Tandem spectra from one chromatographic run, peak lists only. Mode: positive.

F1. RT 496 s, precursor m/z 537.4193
130.993 / 12
153.111 / 9
169.158 / 8
174.124 / 9
261.149 / 9
268.227 / 9
279.162 / 9
377.789 / 9
529.959 / 8
535.395 / 100

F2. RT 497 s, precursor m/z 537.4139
105.032 / 21
297.801 / 20
369.200 / 27
441.213 / 24
469.382 / 28
471.344 / 20
473.484 / 20
534.429 / 43
535.394 / 100
535.457 / 30

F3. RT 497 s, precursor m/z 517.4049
53.932 / 8
85.023 / 8
90.978 / 6
102.977 / 7
143.015 / 6
184.887 / 6
233.116 / 100
234.123 / 23
261.147 / 10
515.378 / 10

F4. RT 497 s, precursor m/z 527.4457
95.086 / 40
135.115 / 43
252.867 / 38
255.154 / 42
275.163 / 54
285.205 / 36
305.232 / 36
321.758 / 37
387.275 / 54
525.415 / 100

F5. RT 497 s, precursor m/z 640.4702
151.108 / 26
209.080 / 36
209.114 / 26
234.941 / 26
553.373 / 36
575.366 / 100
637.438 / 65
638.468 / 76
638.616 / 38
638.931 / 41

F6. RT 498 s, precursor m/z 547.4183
105.873 / 45
107.935 / 45
207.134 / 43
261.152 / 59
289.194 / 50
479.361 / 52
544.444 / 49
545.388 / 99
545.405 / 100
545.871 / 44

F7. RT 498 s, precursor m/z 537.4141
91.058 / 10
195.138 / 10
261.162 / 10
335.175 / 10
442.243 / 13
443.080 / 11
497.282 / 31
498.281 / 22
531.408 / 10
535.396 / 100

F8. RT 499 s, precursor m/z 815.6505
487.309 / 44
517.375 / 37
533.386 / 43
630.392 / 33
684.360 / 33
798.787 / 33
811.570 / 63
812.563 / 36
813.560 / 100
813.599 / 75

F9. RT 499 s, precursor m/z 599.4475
315.156 / 14
315.200 / 7
317.172 / 100
318.179 / 11
319.189 / 12
343.192 / 7
345.209 / 7
347.217 / 11
596.456 / 10
597.431 / 16

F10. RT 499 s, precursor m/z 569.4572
265.959 / 62
317.174 / 88
319.191 / 57
369.342 / 59
375.205 / 41
485.349 / 40
566.395 / 47
567.300 / 39
567.416 / 100
567.690 / 46

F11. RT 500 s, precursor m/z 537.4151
198.984 / 10
273.188 / 15
369.211 / 25
370.203 / 15
423.105 / 12
441.222 / 12
471.345 / 24
497.277 / 28
534.994 / 12
535.396 / 100

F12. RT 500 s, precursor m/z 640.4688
233.158 / 35
383.232 / 36
387.215 / 37
537.387 / 58
575.372 / 40
633.405 / 47
637.462 / 54
638.438 / 100
638.486 / 62
638.536 / 53

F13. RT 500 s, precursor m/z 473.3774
163.158 / 39
203.067 / 23
215.111 / 25
236.984 / 23
241.936 / 23
273.148 / 24
281.887 / 29
442.716 / 24
471.271 / 29
471.334 / 100

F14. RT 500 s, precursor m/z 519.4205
130.078 / 8
131.130 / 8
229.176 / 8
233.115 / 100
234.120 / 27
235.131 / 37
236.131 / 12
517.320 / 11
517.382 / 25
517.434 / 10

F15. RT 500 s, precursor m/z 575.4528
133.992 / 10
223.112 / 10
240.962 / 13
249.190 / 9
317.176 / 16
319.188 / 100
320.190 / 15
572.434 / 18
573.410 / 26
573.512 / 19

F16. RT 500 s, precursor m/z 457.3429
123.082 / 84
124.849 / 71
129.942 / 67
156.991 / 64
187.032 / 100
191.029 / 60
265.091 / 64
387.221 / 81
455.347 / 72
455.417 / 83

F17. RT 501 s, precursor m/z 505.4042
201.238 / 63
212.106 / 59
252.143 / 57
252.235 / 63
267.152 / 57
370.248 / 64
423.497 / 60
494.513 / 67
503.361 / 59
503.409 / 100

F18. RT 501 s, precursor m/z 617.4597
233.075 / 24
240.964 / 10
249.142 / 12
315.154 / 11
333.165 / 100
334.172 / 32
335.175 / 11
444.315 / 11
614.437 / 12
615.427 / 37

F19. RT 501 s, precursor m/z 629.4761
173.152 / 85
174.159 / 80
255.168 / 47
301.211 / 45
345.198 / 62
375.217 / 42
625.923 / 42
626.438 / 62
626.943 / 49
627.464 / 100

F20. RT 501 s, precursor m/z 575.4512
249.114 / 12
293.167 / 9
317.171 / 18
319.185 / 100
320.188 / 23
321.200 / 9
329.231 / 8
505.394 / 12
573.408 / 23
573.732 / 9

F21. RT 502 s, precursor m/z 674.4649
226.948 / 8
417.224 / 7
537.394 / 7
639.446 / 9
640.443 / 100
640.946 / 67
641.447 / 31
641.944 / 13
671.503 / 20
672.500 / 13

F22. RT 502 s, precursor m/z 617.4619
233.081 / 25
331.148 / 55
333.165 / 100
334.176 / 53
359.224 / 25
361.203 / 33
515.876 / 22
527.416 / 29
614.427 / 25
615.428 / 91

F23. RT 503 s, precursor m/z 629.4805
173.153 / 49
214.153 / 31
231.197 / 22
371.239 / 24
429.275 / 22
626.433 / 43
626.959 / 28
627.471 / 70
629.471 / 100
629.483 / 81

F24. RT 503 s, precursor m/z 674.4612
226.955 / 6
361.185 / 6
417.219 / 6
640.443 / 100
640.947 / 65
641.445 / 29
641.952 / 8
671.501 / 19
672.453 / 7
672.504 / 14

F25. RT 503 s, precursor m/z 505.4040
113.010 / 68
221.176 / 68
222.094 / 83
249.152 / 100
270.241 / 65
274.883 / 67
326.296 / 59
418.275 / 71
435.350 / 64
467.363 / 63

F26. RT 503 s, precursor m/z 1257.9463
226.950 / 100
265.965 / 70
329.231 / 52
351.169 / 51
363.931 / 46
365.294 / 46
375.956 / 50
842.314 / 48
922.393 / 48
1255.823 / 62

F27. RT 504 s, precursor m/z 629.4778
117.088 / 23
173.154 / 47
174.155 / 19
185.133 / 29
214.152 / 26
231.196 / 27
319.191 / 20
625.919 / 43
627.473 / 66
629.483 / 100

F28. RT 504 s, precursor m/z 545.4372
233.115 / 11
261.145 / 100
262.149 / 21
291.160 / 9
291.199 / 10
302.206 / 10
304.176 / 7
381.338 / 7
519.460 / 7
543.405 / 15

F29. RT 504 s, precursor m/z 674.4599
226.951 / 7
417.220 / 25
640.444 / 100
640.945 / 64
641.443 / 34
641.943 / 17
671.501 / 13
672.465 / 9
672.508 / 14
674.470 / 19

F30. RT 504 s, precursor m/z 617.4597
233.074 / 24
240.951 / 22
332.157 / 23
333.163 / 100
333.202 / 34
334.173 / 24
361.244 / 39
559.397 / 29
614.439 / 40
615.442 / 62

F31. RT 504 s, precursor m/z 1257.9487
158.967 / 100
219.894 / 95
226.956 / 92
265.969 / 92
318.974 / 85
409.279 / 95
593.301 / 86
703.325 / 86
924.519 / 83
1029.925 / 80

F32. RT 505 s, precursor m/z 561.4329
208.093 / 32
249.143 / 48
261.178 / 30
301.188 / 28
303.150 / 34
304.158 / 43
307.944 / 27
461.321 / 32
492.414 / 29
559.401 / 100

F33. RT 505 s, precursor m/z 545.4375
105.068 / 3
130.071 / 4
136.169 / 3
145.100 / 4
236.189 / 3
261.146 / 100
262.149 / 21
263.153 / 3
289.182 / 3
543.406 / 4

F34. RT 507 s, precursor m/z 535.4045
142.087 / 13
261.142 / 11
449.368 / 10
453.216 / 11
464.389 / 11
518.223 / 11
532.376 / 12
533.385 / 13
533.420 / 12
535.397 / 100

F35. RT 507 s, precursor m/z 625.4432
211.098 / 61
317.165 / 63
345.203 / 84
445.318 / 57
557.412 / 70
617.308 / 57
622.432 / 60
622.474 / 57
623.418 / 100
623.457 / 63

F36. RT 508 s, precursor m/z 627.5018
139.067 / 39
369.227 / 41
373.195 / 39
559.396 / 43
602.422 / 52
624.471 / 66
625.415 / 99
625.461 / 59
625.642 / 39
625.919 / 100

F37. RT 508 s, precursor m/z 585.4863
104.962 / 21
243.938 / 38
282.271 / 23
302.085 / 21
313.202 / 31
317.172 / 100
325.299 / 23
400.282 / 23
515.382 / 20
583.453 / 53

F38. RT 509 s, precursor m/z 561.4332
157.099 / 42
275.125 / 100
275.164 / 65
305.187 / 44
306.174 / 38
344.261 / 38
558.422 / 41
559.389 / 90
559.431 / 50
559.508 / 40

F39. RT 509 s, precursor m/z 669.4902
226.954 / 55
265.958 / 39
387.241 / 37
417.225 / 63
418.232 / 36
630.242 / 33
640.445 / 52
651.521 / 35
667.462 / 100
667.472 / 73

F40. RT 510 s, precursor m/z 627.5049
121.105 / 21
216.922 / 31
226.954 / 22
269.176 / 21
277.153 / 22
345.206 / 100
371.235 / 31
411.362 / 26
625.440 / 57
625.923 / 35

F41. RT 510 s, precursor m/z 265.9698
99.096 / 38
129.984 / 69
130.003 / 30
207.100 / 32
207.876 / 32
234.049 / 30
246.279 / 41
249.142 / 100
263.184 / 32
264.266 / 33

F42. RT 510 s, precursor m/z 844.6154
226.954 / 70
561.409 / 53
587.343 / 67
778.538 / 58
807.992 / 56
841.570 / 68
841.668 / 68
842.587 / 100
842.718 / 73
843.035 / 66

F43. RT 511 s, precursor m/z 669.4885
226.949 / 45
265.970 / 42
283.281 / 27
361.231 / 43
362.233 / 23
417.226 / 71
667.127 / 27
667.463 / 100
667.506 / 51
667.953 / 28

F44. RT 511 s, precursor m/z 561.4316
249.106 / 63
275.125 / 42
279.155 / 100
307.206 / 33
316.705 / 30
429.777 / 35
551.997 / 31
559.388 / 63
559.426 / 60
559.518 / 46

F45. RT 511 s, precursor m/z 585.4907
107.964 / 50
239.175 / 35
301.144 / 50
313.197 / 36
317.173 / 100
318.175 / 43
331.224 / 33
344.231 / 35
582.460 / 50
583.452 / 81

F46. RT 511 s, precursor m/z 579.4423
114.001 / 34
195.062 / 30
239.129 / 61
295.151 / 31
320.197 / 29
325.200 / 36
341.297 / 39
470.343 / 33
502.322 / 31
577.441 / 100

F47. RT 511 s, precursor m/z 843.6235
335.175 / 36
365.138 / 32
430.917 / 36
461.300 / 34
531.388 / 31
705.480 / 28
756.401 / 24
801.789 / 28
841.591 / 100
841.640 / 63

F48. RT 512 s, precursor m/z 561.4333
209.245 / 52
249.104 / 100
275.122 / 56
377.221 / 43
424.836 / 43
495.415 / 46
513.913 / 47
559.424 / 82
559.522 / 46
559.875 / 46

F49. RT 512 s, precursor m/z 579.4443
163.153 / 26
239.127 / 71
255.164 / 27
273.173 / 38
283.150 / 30
295.160 / 38
313.290 / 27
575.419 / 30
576.416 / 49
577.434 / 100

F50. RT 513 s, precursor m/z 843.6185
226.955 / 44
265.961 / 40
362.925 / 56
538.970 / 36
571.400 / 32
839.594 / 48
840.561 / 34
841.584 / 100
841.659 / 59
841.898 / 33

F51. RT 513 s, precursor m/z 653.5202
255.158 / 6
317.173 / 6
399.208 / 11
401.229 / 100
402.235 / 19
618.939 / 6
649.461 / 7
650.477 / 8
651.452 / 18
651.501 / 9

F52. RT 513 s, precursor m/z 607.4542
175.115 / 21
197.087 / 21
239.120 / 27
265.982 / 22
267.180 / 53
333.205 / 23
347.224 / 27
433.353 / 26
571.367 / 21
605.436 / 100

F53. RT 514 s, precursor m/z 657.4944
317.170 / 9
377.231 / 10
399.216 / 9
401.229 / 100
402.234 / 21
403.240 / 10
654.437 / 10
654.496 / 10
654.936 / 13
655.452 / 9

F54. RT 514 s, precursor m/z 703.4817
226.952 / 18
417.225 / 27
430.913 / 10
668.953 / 12
669.464 / 100
669.967 / 48
670.469 / 30
670.970 / 13
700.480 / 12
701.496 / 63

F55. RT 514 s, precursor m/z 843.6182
226.955 / 36
265.963 / 33
309.139 / 44
430.908 / 25
773.590 / 33
789.115 / 24
839.572 / 27
839.622 / 24
840.585 / 34
841.583 / 100

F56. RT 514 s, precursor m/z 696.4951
311.294 / 38
415.210 / 27
417.233 / 25
457.330 / 29
629.412 / 73
630.417 / 43
669.460 / 31
692.540 / 41
693.495 / 100
694.496 / 60

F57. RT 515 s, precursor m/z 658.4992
117.089 / 19
173.155 / 35
214.158 / 22
401.228 / 100
402.229 / 23
485.350 / 17
654.943 / 23
655.454 / 27
655.496 / 36
656.484 / 19

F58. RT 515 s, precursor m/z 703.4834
226.950 / 8
261.111 / 9
362.923 / 9
417.218 / 11
669.465 / 100
669.965 / 58
670.471 / 45
670.962 / 12
700.470 / 7
701.495 / 36

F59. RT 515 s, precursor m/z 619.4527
158.966 / 19
209.077 / 54
211.092 / 24
311.349 / 20
333.159 / 20
345.202 / 19
361.202 / 25
537.913 / 19
616.426 / 24
617.434 / 100

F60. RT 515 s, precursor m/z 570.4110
158.965 / 54
226.949 / 89
265.146 / 100
287.160 / 38
315.156 / 80
319.262 / 41
343.214 / 49
547.038 / 40
567.394 / 50
567.427 / 44

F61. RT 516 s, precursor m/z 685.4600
226.951 / 31
357.225 / 30
385.235 / 30
401.228 / 100
402.235 / 60
403.239 / 45
429.264 / 63
430.264 / 28
683.487 / 45
683.558 / 38

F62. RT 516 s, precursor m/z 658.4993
173.152 / 27
185.131 / 13
214.155 / 16
231.199 / 14
365.138 / 12
401.230 / 100
402.232 / 31
654.946 / 19
655.443 / 30
656.453 / 15

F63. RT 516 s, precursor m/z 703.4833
226.953 / 15
362.929 / 7
365.138 / 4
430.915 / 6
669.464 / 100
669.966 / 61
670.466 / 30
670.970 / 11
700.527 / 5
701.496 / 31

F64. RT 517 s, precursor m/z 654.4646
173.153 / 16
214.154 / 12
243.942 / 14
350.882 / 12
401.231 / 100
402.228 / 13
412.364 / 14
631.436 / 16
651.516 / 41
652.509 / 14

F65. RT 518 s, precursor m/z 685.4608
401.223 / 100
402.233 / 39
403.143 / 25
403.244 / 23
416.224 / 24
429.269 / 23
618.598 / 23
656.433 / 24
682.536 / 24
683.074 / 23

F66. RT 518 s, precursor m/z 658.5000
173.154 / 13
214.150 / 10
231.198 / 11
401.228 / 100
402.230 / 18
411.362 / 11
495.274 / 12
543.385 / 11
655.454 / 17
656.476 / 10

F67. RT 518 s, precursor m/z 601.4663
93.088 / 7
104.938 / 8
189.148 / 7
235.090 / 7
315.166 / 10
317.174 / 100
318.174 / 34
319.178 / 11
531.398 / 8
599.425 / 14

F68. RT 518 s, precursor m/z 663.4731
226.953 / 39
327.079 / 51
328.083 / 54
383.140 / 57
439.202 / 93
440.208 / 62
495.264 / 100
551.324 / 55
661.479 / 55
663.480 / 57

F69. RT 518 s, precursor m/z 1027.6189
158.961 / 8
226.950 / 9
365.137 / 100
366.140 / 33
617.432 / 5
685.430 / 22
686.437 / 10
1023.703 / 5
1025.666 / 5
1025.713 / 6

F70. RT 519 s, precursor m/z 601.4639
161.029 / 4
226.944 / 5
315.155 / 6
317.173 / 100
318.171 / 15
319.182 / 5
319.207 / 5
320.198 / 4
345.208 / 5
347.225 / 6

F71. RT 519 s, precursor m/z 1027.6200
158.963 / 6
362.238 / 9
365.136 / 100
366.139 / 26
366.225 / 4
367.133 / 5
367.208 / 5
577.463 / 4
685.440 / 19
686.435 / 11

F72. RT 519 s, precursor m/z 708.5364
383.141 / 39
439.199 / 48
440.217 / 39
495.263 / 100
496.266 / 39
551.333 / 35
663.450 / 38
705.501 / 70
706.170 / 40
706.505 / 38

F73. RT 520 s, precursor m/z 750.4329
387.204 / 13
489.176 / 14
685.432 / 25
693.348 / 30
695.349 / 15
709.378 / 100
710.380 / 63
711.377 / 70
712.372 / 18
747.541 / 14

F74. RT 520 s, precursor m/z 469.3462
104.861 / 24
134.054 / 27
171.005 / 24
189.017 / 46
191.032 / 26
265.126 / 28
329.171 / 100
330.172 / 66
442.870 / 26
467.541 / 24

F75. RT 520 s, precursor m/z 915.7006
189.018 / 4
329.171 / 19
469.331 / 100
470.331 / 24
471.334 / 9
472.342 / 6
685.418 / 4
843.575 / 4
844.101 / 4
913.640 / 4

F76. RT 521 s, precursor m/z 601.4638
205.135 / 5
305.170 / 5
317.173 / 100
318.176 / 27
319.177 / 10
329.176 / 6
469.319 / 7
598.475 / 5
599.436 / 9
599.470 / 7

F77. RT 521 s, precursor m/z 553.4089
142.937 / 12
263.205 / 11
264.197 / 7
298.359 / 7
313.180 / 100
314.181 / 10
471.346 / 7
551.426 / 13
551.471 / 9
551.631 / 13

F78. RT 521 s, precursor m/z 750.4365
471.149 / 18
685.430 / 11
693.346 / 21
694.348 / 13
696.355 / 10
709.377 / 100
710.383 / 45
711.378 / 54
712.387 / 24
748.503 / 9

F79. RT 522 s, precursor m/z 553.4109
142.939 / 7
263.194 / 7
264.201 / 3
313.181 / 100
314.185 / 25
315.185 / 2
316.172 / 3
485.350 / 3
551.446 / 3
551.891 / 3

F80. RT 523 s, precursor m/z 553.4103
119.091 / 6
142.939 / 7
162.095 / 4
263.196 / 7
264.200 / 5
313.182 / 100
313.234 / 4
314.183 / 25
485.366 / 4
550.637 / 8

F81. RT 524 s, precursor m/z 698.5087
226.948 / 100
417.229 / 69
515.372 / 65
631.448 / 65
669.465 / 76
695.543 / 60
695.955 / 60
696.480 / 81
696.536 / 94
696.968 / 85

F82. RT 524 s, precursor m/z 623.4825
158.971 / 11
167.104 / 9
209.080 / 11
211.100 / 21
225.080 / 9
296.194 / 9
553.381 / 14
554.396 / 9
620.450 / 21
621.447 / 100

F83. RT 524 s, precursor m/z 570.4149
158.964 / 56
226.953 / 100
287.165 / 64
315.161 / 49
326.236 / 50
343.225 / 82
490.427 / 50
545.561 / 51
550.625 / 53
568.159 / 57

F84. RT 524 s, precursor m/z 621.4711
175.036 / 15
211.092 / 17
339.239 / 16
433.347 / 28
434.349 / 16
579.443 / 17
580.416 / 16
618.442 / 25
619.455 / 100
619.885 / 15

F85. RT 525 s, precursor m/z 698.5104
158.967 / 77
227.223 / 33
239.122 / 43
417.228 / 58
430.917 / 64
643.454 / 34
695.521 / 100
696.479 / 41
696.517 / 59
696.601 / 34

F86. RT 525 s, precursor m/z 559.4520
105.070 / 12
234.079 / 10
261.145 / 26
275.161 / 100
276.164 / 20
277.186 / 11
290.150 / 11
293.196 / 12
335.678 / 12
557.462 / 13

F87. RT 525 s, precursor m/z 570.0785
123.005 / 23
129.985 / 22
158.961 / 27
226.951 / 100
263.169 / 23
265.957 / 28
499.368 / 27
500.361 / 21
564.945 / 27
567.417 / 25

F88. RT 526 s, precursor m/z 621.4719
164.919 / 42
209.082 / 22
211.095 / 43
226.885 / 22
249.146 / 30
335.180 / 22
405.331 / 20
433.349 / 51
618.484 / 29
619.447 / 100

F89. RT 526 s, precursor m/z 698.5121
226.951 / 93
362.927 / 85
417.225 / 88
429.332 / 71
589.878 / 60
633.496 / 61
669.483 / 77
694.542 / 59
695.518 / 68
696.525 / 100

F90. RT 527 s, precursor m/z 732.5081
226.952 / 11
409.262 / 8
698.485 / 100
698.991 / 68
699.491 / 32
700.009 / 16
700.494 / 10
729.532 / 19
730.536 / 19
732.510 / 22

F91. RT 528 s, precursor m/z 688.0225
158.962 / 28
173.155 / 33
173.178 / 25
401.230 / 55
429.269 / 23
685.439 / 88
685.506 / 94
686.146 / 31
686.439 / 100
686.493 / 49

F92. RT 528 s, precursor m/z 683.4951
173.157 / 42
185.139 / 37
267.119 / 41
401.228 / 100
402.228 / 45
429.264 / 33
679.486 / 35
681.459 / 49
681.477 / 48
681.533 / 36

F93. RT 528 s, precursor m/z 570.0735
158.965 / 85
226.952 / 100
226.999 / 30
227.949 / 36
362.917 / 31
430.914 / 31
547.839 / 31
567.387 / 41
567.418 / 35
567.932 / 32

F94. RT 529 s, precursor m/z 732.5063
226.950 / 7
256.966 / 8
698.486 / 98
698.987 / 100
699.490 / 41
699.592 / 7
699.990 / 24
729.529 / 14
729.977 / 9
730.531 / 14

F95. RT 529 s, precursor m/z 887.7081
129.987 / 41
362.919 / 46
365.150 / 45
516.383 / 38
614.424 / 38
631.417 / 100
730.501 / 47
754.631 / 39
884.658 / 38
885.635 / 85

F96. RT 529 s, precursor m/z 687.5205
164.920 / 33
173.154 / 49
185.134 / 40
231.195 / 42
401.231 / 40
683.462 / 43
683.967 / 65
684.480 / 57
685.441 / 100
685.497 / 83

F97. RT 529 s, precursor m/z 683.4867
173.151 / 22
226.952 / 21
271.919 / 16
399.215 / 18
401.230 / 100
528.436 / 15
680.513 / 20
681.468 / 24
681.509 / 39
681.555 / 32

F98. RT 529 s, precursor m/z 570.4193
111.907 / 60
158.964 / 100
175.109 / 50
201.060 / 39
226.949 / 88
274.149 / 39
301.039 / 41
413.858 / 49
510.853 / 47
526.363 / 40

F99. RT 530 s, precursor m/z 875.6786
129.988 / 29
158.964 / 32
226.952 / 39
265.962 / 53
616.411 / 31
843.594 / 66
844.090 / 39
844.589 / 49
873.599 / 100
874.099 / 84

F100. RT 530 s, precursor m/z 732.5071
226.949 / 16
447.281 / 6
698.485 / 100
698.989 / 95
699.487 / 40
699.980 / 22
700.493 / 9
702.472 / 6
729.530 / 18
730.529 / 8

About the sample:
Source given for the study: LapTop
MS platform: maXis
Study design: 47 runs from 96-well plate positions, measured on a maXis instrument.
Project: LapTop v2
